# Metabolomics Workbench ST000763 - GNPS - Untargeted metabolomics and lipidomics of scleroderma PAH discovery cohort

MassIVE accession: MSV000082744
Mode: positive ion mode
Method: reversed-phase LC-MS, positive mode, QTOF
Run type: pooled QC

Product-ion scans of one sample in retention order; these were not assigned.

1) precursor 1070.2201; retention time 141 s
487.279 / 23, 488.283 / 8, 546.353 / 100, 547.357 / 49, 805.027 / 4, 1070.217 / 86

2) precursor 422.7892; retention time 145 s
112.993 / 7, 184.073 / 22, 192.958 / 7, 240.097 / 9, 282.163 / 5, 296.055 / 8, 321.210 / 34, 322.216 / 25
323.225 / 25, 422.791 / 100

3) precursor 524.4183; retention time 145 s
86.098 / 6, 104.108 / 32, 125.001 / 9, 166.063 / 4, 184.073 / 100, 258.111 / 6, 341.306 / 13, 447.289 / 6
506.361 / 93, 522.701 / 7

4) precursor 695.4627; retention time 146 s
59.064 / 45, 100.113 / 16, 104.109 / 8, 413.268 / 13, 554.335 / 81, 554.838 / 21, 580.540 / 76, 610.317 / 6
635.385 / 10, 635.451 / 100

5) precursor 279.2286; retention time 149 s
98.976 / 65, 121.028 / 6, 149.023 / 100, 158.998 / 42, 159.033 / 48, 201.047 / 42, 205.089 / 10, 219.018 / 6
219.053 / 13, 219.091 / 14

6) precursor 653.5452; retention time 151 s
59.064 / 12, 371.227 / 3, 393.087 / 3, 525.184 / 7, 581.240 / 30, 593.464 / 3, 636.300 / 4, 637.303 / 62
651.376 / 4, 653.544 / 100

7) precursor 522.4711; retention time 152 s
88.114 / 34, 104.111 / 3, 184.073 / 11, 379.088 / 4, 487.412 / 4, 504.346 / 6, 505.229 / 3, 505.360 / 4
505.423 / 11, 522.467 / 100

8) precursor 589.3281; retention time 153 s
59.063 / 15, 589.327 / 100

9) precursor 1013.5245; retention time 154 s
376.320 / 13, 581.243 / 14, 637.305 / 100, 638.305 / 13, 654.334 / 22, 659.285 / 11, 736.407 / 82, 737.404 / 13
975.434 / 8, 1013.517 / 58

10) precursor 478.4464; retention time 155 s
88.113 / 83, 418.186 / 2, 442.401 / 2, 443.354 / 2, 461.303 / 4, 461.370 / 3, 478.447 / 100

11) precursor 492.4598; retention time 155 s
102.129 / 75, 251.050 / 14, 307.111 / 30, 363.171 / 80, 419.237 / 40, 439.364 / 14, 457.372 / 27, 475.302 / 90
475.362 / 15, 492.460 / 100

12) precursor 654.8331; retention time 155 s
337.024 / 4, 393.087 / 4, 469.118 / 2, 525.181 / 10, 526.184 / 9, 581.243 / 34, 582.246 / 30, 637.304 / 66
638.308 / 100, 654.833 / 3

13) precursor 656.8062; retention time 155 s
581.244 / 34, 582.243 / 10, 583.250 / 27, 584.251 / 17, 637.305 / 100, 638.307 / 14, 639.313 / 60, 640.314 / 55
654.333 / 14, 656.809 / 33

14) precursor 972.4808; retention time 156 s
525.179 / 3, 581.241 / 18, 582.246 / 3, 637.303 / 100, 638.310 / 19, 654.331 / 39, 655.335 / 5, 972.480 / 25

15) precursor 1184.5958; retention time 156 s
119.085 / 3, 307.118 / 2, 397.201 / 6, 411.181 / 3, 531.274 / 100, 548.301 / 13, 637.303 / 7, 654.331 / 2
1184.600 / 44

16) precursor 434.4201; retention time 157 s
88.114 / 100, 119.083 / 4, 283.128 / 4, 399.300 / 4, 399.319 / 7, 416.311 / 7, 416.360 / 7, 417.217 / 20
417.329 / 10, 434.421 / 90

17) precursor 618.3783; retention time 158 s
88.079 / 1, 88.113 / 42, 119.088 / 1, 337.233 / 3, 338.237 / 2, 339.254 / 2, 340.257 / 2, 397.205 / 1
531.276 / 8, 618.378 / 100

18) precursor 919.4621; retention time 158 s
525.181 / 5, 531.275 / 75, 532.269 / 9, 548.302 / 10, 581.248 / 23, 582.250 / 12, 637.303 / 100, 638.308 / 42
654.329 / 21, 919.468 / 8

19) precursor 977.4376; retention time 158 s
659.289 / 100, 660.292 / 7, 977.438 / 100

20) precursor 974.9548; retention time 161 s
339.155 / 5, 531.271 / 65, 637.295 / 69, 637.317 / 83, 638.304 / 27, 654.330 / 86, 659.262 / 23, 659.289 / 100
913.283 / 8, 974.966 / 92

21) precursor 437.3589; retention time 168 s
181.031 / 2, 256.964 / 3, 336.188 / 2, 336.241 / 1, 391.363 / 1, 392.289 / 1, 419.365 / 3, 420.263 / 19
420.326 / 3, 437.362 / 100

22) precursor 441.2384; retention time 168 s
88.114 / 11, 125.095 / 3, 150.130 / 1, 321.209 / 21, 354.246 / 2, 383.307 / 18, 388.367 / 6, 406.378 / 17
423.397 / 5, 441.242 / 100

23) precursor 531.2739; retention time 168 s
119.086 / 56, 133.065 / 12, 135.082 / 2, 235.149 / 3, 243.102 / 2, 263.129 / 11, 307.118 / 5, 397.202 / 12
411.181 / 9, 531.274 / 100

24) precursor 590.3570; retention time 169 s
59.064 / 66, 119.087 / 26, 133.065 / 5, 263.127 / 12, 307.114 / 6, 397.204 / 13, 411.194 / 4, 531.274 / 100
555.434 / 9, 573.449 / 15

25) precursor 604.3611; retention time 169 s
74.098 / 16, 88.114 / 4, 119.087 / 4, 323.277 / 13, 324.282 / 14, 531.269 / 19, 541.385 / 4, 587.421 / 8
587.479 / 2, 604.363 / 100

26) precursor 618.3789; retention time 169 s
88.114 / 44, 337.236 / 1, 338.242 / 1, 339.249 / 1, 340.255 / 1, 531.273 / 5, 618.378 / 100

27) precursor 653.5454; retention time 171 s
59.063 / 7, 123.090 / 7, 219.174 / 21, 309.279 / 9, 310.283 / 7, 580.229 / 11, 580.344 / 6, 636.293 / 10
636.470 / 5, 653.548 / 100

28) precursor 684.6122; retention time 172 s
88.074 / 2, 88.114 / 27, 119.084 / 2, 184.068 / 2, 429.081 / 2, 569.394 / 2, 621.445 / 4, 621.469 / 2
667.429 / 3, 684.611 / 100

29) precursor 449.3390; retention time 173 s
59.063 / 100, 84.082 / 16, 102.127 / 6, 349.211 / 8, 362.219 / 16, 414.353 / 21, 431.282 / 13, 431.318 / 13
431.385 / 13, 432.362 / 13

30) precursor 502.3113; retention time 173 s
59.060 / 1, 88.114 / 25, 102.126 / 1, 109.026 / 2, 171.112 / 1, 289.201 / 3, 485.210 / 5, 485.267 / 1
485.373 / 2, 502.318 / 100
